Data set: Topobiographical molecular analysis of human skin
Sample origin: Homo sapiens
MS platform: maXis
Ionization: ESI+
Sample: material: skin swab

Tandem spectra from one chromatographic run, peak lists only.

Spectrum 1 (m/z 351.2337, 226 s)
# Very strong (over 60%)
349.202, 349.160
# Strong (25 to 60%)
314.158, 257.114, 249.155, 195.138, 138.090, 135.047, 131.091, 93.073

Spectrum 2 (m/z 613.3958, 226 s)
# Very strong (over 60%)
177.111, 133.087
# Strong (25 to 60%)
611.688, 611.605, 610.038, 463.254, 459.280, 415.251, 327.203, 221.137

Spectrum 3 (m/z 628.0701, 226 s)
# Very strong (over 60%)
626.361, 133.085
# Strong (25 to 60%)
625.053, 624.716, 621.024, 569.318, 525.292, 437.235, 209.079, 177.110

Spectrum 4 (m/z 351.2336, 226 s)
# Very strong (over 60%)
349.199, 313.087, 306.247, 297.182, 217.085, 211.133, 158.070, 153.051, 105.071
# Strong (25 to 60%)
127.113

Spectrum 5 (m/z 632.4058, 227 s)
# Very strong (over 60%)
630.725, 630.390, 626.362, 133.085
# Strong (25 to 60%)
629.050, 628.698, 628.364, 626.704, 481.265, 437.239

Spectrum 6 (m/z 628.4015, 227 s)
# Very strong (over 60%)
626.360, 133.086
# Strong (25 to 60%)
626.703, 625.050, 569.319, 525.287, 415.252, 261.129, 209.081, 177.114

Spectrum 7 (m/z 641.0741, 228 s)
# Very strong (over 60%)
639.387, 569.319, 133.085
# Strong (25 to 60%)
637.850, 634.858, 482.270, 481.264, 371.234, 221.138, 89.057

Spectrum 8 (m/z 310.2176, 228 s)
# Very strong (over 60%)
207.138, 189.127, 128.106, 100.076
# Strong (25 to 60%)
211.170, 193.159, 151.074, 144.102, 109.028, 93.071

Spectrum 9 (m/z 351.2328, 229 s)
# Very strong (over 60%)
349.197
# Strong (25 to 60%)
341.767, 334.281, 315.194, 306.244, 233.061, 143.109, 119.089, 100.078, 93.073

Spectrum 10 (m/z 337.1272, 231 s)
# Very strong (over 60%)
335.183
# Medium (5 to 25%)
318.206, 279.169, 279.046, 277.133, 274.181, 271.077, 262.217, 245.077, 135.079

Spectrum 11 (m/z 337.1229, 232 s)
# Very strong (over 60%)
335.179
# Strong (25 to 60%)
314.053, 297.061, 279.075, 258.982, 254.985, 248.121, 239.969, 198.150, 156.985

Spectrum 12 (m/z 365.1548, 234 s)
# Very strong (over 60%)
363.214, 320.212, 309.964, 286.811, 268.152, 189.122, 179.008, 177.005, 123.042, 107.086

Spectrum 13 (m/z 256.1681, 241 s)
# Very strong (over 60%)
163.075
# Medium (5 to 25%)
164.078, 105.033
# Weak (up to 5%)
245.095, 239.130, 209.064, 195.174

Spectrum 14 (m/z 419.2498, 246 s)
# Very strong (over 60%)
401.218, 227.128
# Strong (25 to 60%)
383.201, 245.138, 213.112
# Medium (5 to 25%)
402.221, 261.111, 231.122, 228.128, 125.098

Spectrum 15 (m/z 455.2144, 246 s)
# Very strong (over 60%)
453.204
# Strong (25 to 60%)
227.054
# Medium (5 to 25%)
412.047, 280.226, 261.115, 171.096, 163.025, 153.098, 131.080, 125.095

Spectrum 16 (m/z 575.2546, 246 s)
# Very strong (over 60%)
337.106
# Strong (25 to 60%)
261.110
# Medium (5 to 25%)
557.025, 338.109, 307.191, 265.165, 177.111, 161.132, 160.996, 129.066

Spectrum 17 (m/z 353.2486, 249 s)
# Very strong (over 60%)
351.213
# Strong (25 to 60%)
339.005, 331.209, 321.206, 313.291, 309.198, 291.018, 217.015, 131.077, 95.086

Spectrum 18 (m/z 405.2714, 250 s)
# Very strong (over 60%)
387.237
# Strong (25 to 60%)
245.137
# Medium (5 to 25%)
388.242, 369.223, 227.128, 218.148, 217.142, 189.112, 171.101, 143.106

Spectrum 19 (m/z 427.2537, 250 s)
# Very strong (over 60%)
425.243, 219.141
# Strong (25 to 60%)
414.217, 409.163, 403.173, 237.158, 235.139, 229.162, 227.171, 144.985

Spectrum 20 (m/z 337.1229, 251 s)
# Very strong (over 60%)
335.178, 312.113, 281.065, 273.179, 196.097, 193.121, 158.005, 145.100, 143.090, 123.075

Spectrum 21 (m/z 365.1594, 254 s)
# Very strong (over 60%)
363.214, 349.195, 331.192, 325.016, 303.214, 243.091, 223.096, 149.022, 143.086, 117.035

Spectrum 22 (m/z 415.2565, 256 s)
# Very strong (over 60%)
227.128
# Strong (25 to 60%)
397.223, 361.234, 306.112, 247.074, 228.135, 223.136, 189.112, 171.103, 155.095

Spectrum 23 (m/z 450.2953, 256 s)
# Very strong (over 60%)
245.137
# Strong (25 to 60%)
415.232, 227.128
# Medium (5 to 25%)
416.240, 397.222, 246.140, 242.146, 189.053, 171.100, 125.094

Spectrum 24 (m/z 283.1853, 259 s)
# Very strong (over 60%)
107.049
# Strong (25 to 60%)
189.129
# Medium (5 to 25%)
249.061, 196.914, 157.122, 147.080, 121.098, 119.081, 108.053, 97.969

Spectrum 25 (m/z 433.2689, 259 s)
# Very strong (over 60%)
415.232, 245.136, 227.127
# Strong (25 to 60%)
416.233, 397.223
# Medium (5 to 25%)
398.229, 246.141, 228.132, 189.113, 171.105

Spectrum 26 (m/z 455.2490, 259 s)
# Very strong (over 60%)
453.329, 425.218, 399.071, 250.091, 233.116, 233.067, 167.091, 147.983, 128.081, 125.097

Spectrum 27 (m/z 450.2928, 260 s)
# Very strong (over 60%)
415.231, 227.127
# Strong (25 to 60%)
416.235, 397.222, 245.139
# Medium (5 to 25%)
433.238, 417.238, 228.134, 136.084, 125.094

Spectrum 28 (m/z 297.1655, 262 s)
# Very strong (over 60%)
107.049
# Medium (5 to 25%)
276.087, 258.248, 257.247, 249.092, 209.113, 203.116, 133.065, 108.053, 103.057

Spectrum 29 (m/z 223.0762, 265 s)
# Very strong (over 60%)
207.033, 191.001
# Strong (25 to 60%)
209.009, 208.034, 135.080
# Medium (5 to 25%)
211.113, 210.010, 189.169, 175.975, 165.019

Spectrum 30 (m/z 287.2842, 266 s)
# Very strong (over 60%)
226.217
# Medium (5 to 25%)
285.279, 270.240, 265.098, 227.222, 199.157, 198.146, 173.154, 137.127, 125.095
